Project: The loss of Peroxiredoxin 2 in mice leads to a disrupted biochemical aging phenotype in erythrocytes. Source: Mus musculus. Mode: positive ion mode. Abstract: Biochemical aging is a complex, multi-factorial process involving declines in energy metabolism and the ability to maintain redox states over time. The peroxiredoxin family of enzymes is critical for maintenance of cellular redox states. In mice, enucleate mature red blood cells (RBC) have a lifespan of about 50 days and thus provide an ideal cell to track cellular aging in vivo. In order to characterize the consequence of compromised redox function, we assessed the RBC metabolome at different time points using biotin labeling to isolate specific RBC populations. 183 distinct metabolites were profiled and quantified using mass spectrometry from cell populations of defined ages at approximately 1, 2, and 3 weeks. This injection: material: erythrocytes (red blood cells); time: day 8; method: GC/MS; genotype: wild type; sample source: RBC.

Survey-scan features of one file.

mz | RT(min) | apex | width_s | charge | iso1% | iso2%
205.9 | 8.50 | 6.1e4 | 2 | - | - | -
149.3 | 8.51 | 7.7e4 | 2 | - | - | -
146.6 | 8.51 | 8.9e4 | 2 | - | - | -
192.1 | 8.51 | 5.9e4 | 2 | - | - | -
115.0 | 8.52 | 6.2e4 | 1 | - | - | -
148.0 | 8.54 | 6.9e4 | 2 | - | - | -
74.4 | 8.55 | 8.2e4 | 2 | - | - | -
280.8 | 8.55 | 6.7e4 | 4 | - | - | -
133.1 | 8.55 | 9.5e4 | 2 | - | - | -
69.0 | 8.56 | 9.4e4 | 2 | - | - | -
58.2 | 8.57 | 1.1e5 | 1 | - | - | -
148.2 | 8.60 | 6.9e4 | 3 | - | - | -
76.1 | 8.60 | 7.1e4 | 5 | - | - | -
71.9 | 8.61 | 8.1e4 | 3 | - | - | -
66.2 | 8.61 | 6.7e4 | 2 | - | - | -
281.1 | 8.62 | 9.3e4 | 1 | - | - | -
205.8 | 8.62 | 6.0e4 | 2 | - | - | -
146.6 | 8.62 | 1.2e5 | 4 | - | - | -
299.2 | 8.66 | 1.7e5 | 2 | 1 | 19 | -
369.2 | 8.67 | 2.0e5 | 1 | 1 | 29 | -
148.1 | 8.67 | 1.1e5 | 5 | - | - | -
217.2 | 8.67 | 1.1e5 | 2 | 1 | 15 | -
145.7 | 8.67 | 8.0e4 | 2 | - | - | -
210.1 | 8.67 | 6.3e4 | 2 | - | - | -
211.0 | 8.67 | 2.0e5 | 4 | - | - | -
132.5 | 8.67 | 6.4e4 | 1 | - | - | -
133.1 | 8.69 | 1.2e5 | 2 | - | - | -
149.2 | 8.69 | 8.2e4 | 1 | - | - | -
59.1 | 8.69 | 6.0e4 | 1 | - | - | -
68.9 | 8.69 | 6.2e4 | 2 | - | - | -
206.7 | 8.70 | 2.2e5 | 1 | - | - | -
220.9 | 8.74 | 6.6e4 | 2 | - | - | -
209.1 | 8.74 | 1.4e5 | 1 | - | - | -
281.1 | 8.76 | 1.1e5 | 6 | - | - | -
96.2 | 8.76 | 8.2e4 | 2 | - | - | -
66.1 | 8.76 | 6.8e4 | 1 | - | - | -
96.0 | 8.78 | 7.3e4 | 3 | - | - | -
146.3 | 8.79 | 9.0e4 | 4 | - | - | -
72.5 | 8.79 | 1.5e5 | 4 | - | - | -
59.1 | 8.79 | 6.2e4 | 2 | - | - | -
204.2 | 8.79 | 5.8e4 | 1 | - | - | -
102.0 | 8.79 | 7.3e4 | 1 | - | - | -
216.1 | 8.79 | 6.7e4 | 2 | 1 | 15 | -
119.0 | 8.80 | 6.2e4 | 2 | - | - | -
69.1 | 8.82 | 7.0e4 | 6 | - | - | -
245.2 | 8.82 | 1.8e5 | 2 | - | - | -
133.1 | 8.82 | 1.2e5 | 2 | - | - | -
156.2 | 8.82 | 1.2e5 | 2 | - | - | -
155.7 | 8.82 | 1.2e5 | 3 | - | - | -
84.1 | 8.82 | 8.2e4 | 1 | - | - | -
192.1 | 8.82 | 7.1e4 | 1 | - | - | -
218.3 | 8.82 | 6.5e4 | 1 | - | - | -
72.1 | 8.82 | 1.2e5 | 2 | - | - | -
100.1 | 8.82 | 1.1e5 | 1 | - | - | -
230.2 | 8.82 | 1.0e5 | 1 | - | - | -
59.1 | 8.82 | 9.7e4 | 1 | - | - | -
129.1 | 8.82 | 8.5e4 | 1 | - | - | -
76.1 | 8.82 | 7.6e4 | 4 | - | - | -
56.2 | 8.82 | 6.9e4 | 1 | - | - | -
101.2 | 8.82 | 6.3e4 | 1 | - | - | -
206.1 | 8.82 | 6.2e4 | 2 | - | - | -
140.3 | 8.82 | 5.9e4 | 1 | - | - | -
132.6 | 8.83 | 1.1e5 | 2 | - | - | -
221.2 | 8.83 | 6.7e4 | 3 | - | - | -
131.0 | 8.83 | 6.4e4 | 1 | - | - | -
355.1 | 8.83 | 6.9e4 | 1 | - | - | -
267.1 | 8.84 | 6.4e4 | 2 | - | - | -
77.2 | 8.85 | 7.8e4 | 1 | - | - | -
257.3 | 8.86 | 1.3e5 | 1 | - | - | -
209.1 | 8.86 | 8.2e4 | 2 | - | - | -
191.1 | 8.89 | 1.0e5 | 3 | - | - | -
146.5 | 8.89 | 9.6e4 | 2 | - | - | -
206.6 | 8.89 | 2.0e5 | 1 | - | - | -
74.1 | 8.90 | 1.1e5 | 2 | - | - | -
221.1 | 8.91 | 9.6e4 | 1 | 1 | 16 | -
355.2 | 8.91 | 6.7e4 | 2 | 1 | 21 | -
72.7 | 8.91 | 2.3e5 | 3 | - | - | -
96.2 | 8.91 | 8.7e4 | 1 | - | - | -
69.2 | 8.92 | 7.2e4 | 1 | - | - | -
149.2 | 8.94 | 6.1e4 | 1 | - | - | -
206.5 | 8.94 | 1.1e5 | 3 | - | - | -
299.2 | 8.95 | 7.4e4 | 1 | - | - | -
76.8 | 8.97 | 7.9e4 | 2 | - | - | -
133.2 | 8.98 | 6.0e4 | 4 | - | - | -
208.1 | 8.99 | 1.5e5 | 4 | - | - | -
148.1 | 8.99 | 8.4e4 | 3 | - | - | -
73.8 | 8.99 | 6.6e4 | 3 | - | - | -
96.1 | 8.99 | 1.2e5 | 2 | - | - | -
74.3 | 9.00 | 9.2e4 | 3 | - | - | -
206.3 | 9.01 | 9.5e4 | 3 | - | - | -
69.1 | 9.04 | 6.5e4 | 5 | - | - | -
70.0 | 9.05 | 5.9e4 | 1 | - | - | -
66.2 | 9.06 | 6.3e4 | 4 | - | - | -
117.1 | 9.07 | 9.1e4 | 1 | - | - | -
76.1 | 9.07 | 7.0e4 | 5 | - | - | -
75.0 | 9.08 | 1.9e5 | 4 | - | - | -
192.3 | 9.08 | 6.8e4 | 1 | - | - | -
74.1 | 9.08 | 1.4e5 | 2 | - | - | -
193.1 | 9.08 | 7.3e4 | 2 | - | - | -
299.1 | 9.09 | 1.6e5 | 2 | 1 | 25 | 22
209.2 | 9.09 | 1.0e5 | 4 | - | - | -
133.2 | 9.09 | 7.5e4 | 1 | - | - | -
76.7 | 9.10 | 6.6e4 | 2 | - | - | -
146.7 | 9.11 | 1.2e5 | 2 | - | - | -
193.1 | 9.13 | 6.6e4 | 1 | - | - | -
69.2 | 9.14 | 7.2e4 | 1 | - | - | -
208.9 | 9.15 | 7.6e4 | 1 | - | - | -
76.2 | 9.16 | 6.2e4 | 3 | - | - | -
116.2 | 9.16 | 8.8e4 | 1 | - | - | -
59.2 | 9.16 | 6.4e4 | 2 | - | - | -
208.1 | 9.17 | 1.5e5 | 5 | - | - | -
133.0 | 9.17 | 6.9e4 | 3 | - | - | -
209.2 | 9.17 | 1.1e5 | 2 | - | - | -
148.1 | 9.17 | 8.4e4 | 3 | - | - | -
191.2 | 9.17 | 1.1e5 | 1 | - | - | -
73.7 | 9.18 | 7.4e4 | 1 | - | - | -
146.3 | 9.19 | 1.0e5 | 4 | - | - | -
74.8 | 9.19 | 1.7e5 | 1 | - | - | -
206.6 | 9.19 | 1.6e5 | 2 | - | - | -
77.2 | 9.21 | 7.4e4 | 2 | - | - | -
96.3 | 9.21 | 7.2e4 | 1 | - | - | -
117.1 | 9.23 | 6.0e4 | 1 | - | - | -
281.1 | 9.24 | 1.0e5 | 4 | - | - | -
193.1 | 9.27 | 7.0e4 | 1 | - | - | -
191.1 | 9.27 | 1.0e5 | 1 | - | - | -
146.7 | 9.28 | 2.2e5 | 3 | - | - | -
132.8 | 9.29 | 1.7e5 | 2 | - | - | -
90.1 | 9.29 | 2.7e5 | 2 | - | - | -
134.3 | 9.29 | 1.1e5 | 2 | - | - | -
103.2 | 9.29 | 9.2e4 | 1 | - | - | -
69.2 | 9.29 | 8.7e4 | 2 | - | - | -
217.4 | 9.29 | 8.4e4 | 2 | - | - | -
78.0 | 9.29 | 2.5e5 | 1 | - | - | -
71.1 | 9.29 | 2.4e5 | 1 | - | - | -
77.0 | 9.29 | 2.3e5 | 1 | - | - | -
65.0 | 9.29 | 1.8e5 | 1 | - | - | -
55.1 | 9.29 | 1.6e5 | 1 | - | - | -
70.1 | 9.29 | 1.2e5 | 1 | - | - | -
104.1 | 9.29 | 1.2e5 | 1 | - | - | -
119.1 | 9.29 | 1.1e5 | 1 | - | - | -
56.1 | 9.29 | 1.0e5 | 1 | - | - | -
79.0 | 9.29 | 1.0e5 | 1 | - | - | -
66.1 | 9.29 | 8.7e4 | 1 | - | - | -
106.0 | 9.29 | 7.5e4 | 1 | - | - | -
117.3 | 9.29 | 6.6e4 | 1 | - | - | -
115.0 | 9.29 | 6.1e4 | 1 | - | - | -
85.2 | 9.29 | 5.8e4 | 1 | - | - | -
57.1 | 9.30 | 2.6e5 | 1 | - | - | -
89.1 | 9.30 | 9.7e4 | 1 | - | - | -
72.2 | 9.30 | 8.1e4 | 2 | - | - | -
149.0 | 9.34 | 9.3e4 | 2 | 1 | 18 | -
130.5 | 9.34 | 7.2e4 | 1 | - | - | -
117.2 | 9.34 | 6.1e4 | 3 | - | - | -
261.3 | 9.34 | 2.0e5 | 1 | 1 | 19 | -
146.1 | 9.34 | 9.9e4 | 1 | - | - | -
233.2 | 9.34 | 6.6e4 | 2 | - | - | -
217.2 | 9.34 | 6.5e4 | 2 | - | - | -
145.2 | 9.35 | 2.2e5 | 1 | - | - | -
205.2 | 9.35 | 1.9e5 | 2 | - | - | -
189.1 | 9.35 | 1.8e5 | 1 | 1 | 13 | -
203.2 | 9.35 | 1.8e5 | 1 | - | - | -
275.3 | 9.35 | 1.6e5 | 2 | - | - | -
91.1 | 9.35 | 1.5e5 | 1 | - | - | -
55.1 | 9.35 | 1.4e5 | 1 | - | - | -
104.9 | 9.35 | 1.4e5 | 1 | - | - | -
219.2 | 9.35 | 1.4e5 | 1 | - | - | -
165.4 | 9.35 | 1.4e5 | 2 | - | - | -
131.1 | 9.35 | 1.3e5 | 1 | - | - | -
187.2 | 9.35 | 1.3e5 | 1 | - | - | -
119.2 | 9.35 | 1.3e5 | 1 | - | - | -
179.2 | 9.35 | 1.1e5 | 1 | - | - | -
260.9 | 9.35 | 1.1e5 | 2 | - | - | -
129.9 | 9.35 | 1.1e5 | 1 | - | - | -
220.3 | 9.35 | 1.1e5 | 1 | - | - | -
128.2 | 9.35 | 1.0e5 | 1 | - | - | -
161.2 | 9.35 | 9.9e4 | 1 | - | - | -
115.0 | 9.35 | 9.9e4 | 1 | - | - | -
142.2 | 9.35 | 9.3e4 | 1 | - | - | -
188.2 | 9.35 | 8.4e4 | 2 | - | - | -
177.1 | 9.35 | 7.5e4 | 2 | - | - | -
104.1 | 9.35 | 6.6e4 | 2 | - | - | -
117.0 | 9.35 | 6.2e4 | 2 | - | - | -
72.0 | 9.35 | 2.4e5 | 1 | - | - | -
164.9 | 9.35 | 1.8e5 | 1 | - | - | -
129.1 | 9.35 | 1.4e5 | 2 | - | - | -
291.6 | 9.35 | 1.3e5 | 2 | - | - | -
105.3 | 9.35 | 1.3e5 | 2 | - | - | -
69.1 | 9.35 | 1.2e5 | 1 | - | - | -
148.1 | 9.35 | 1.2e5 | 2 | - | - | -
149.2 | 9.35 | 1.1e5 | 2 | 1 | 16 | 14
206.3 | 9.35 | 1.0e5 | 2 | - | - | -
133.1 | 9.35 | 1.0e5 | 2 | - | - | -
191.1 | 9.35 | 8.2e4 | 2 | - | - | -
56.1 | 9.35 | 8.0e4 | 2 | - | - | -
204.2 | 9.35 | 6.8e4 | 2 | - | - | -
141.1 | 9.35 | 6.3e4 | 1 | - | - | -
205.1 | 9.39 | 9.6e4 | 1 | - | - | -
96.1 | 9.39 | 7.0e4 | 1 | - | - | -
205.6 | 9.40 | 6.5e4 | 2 | - | - | -
129.1 | 9.41 | 6.1e4 | 2 | - | - | -
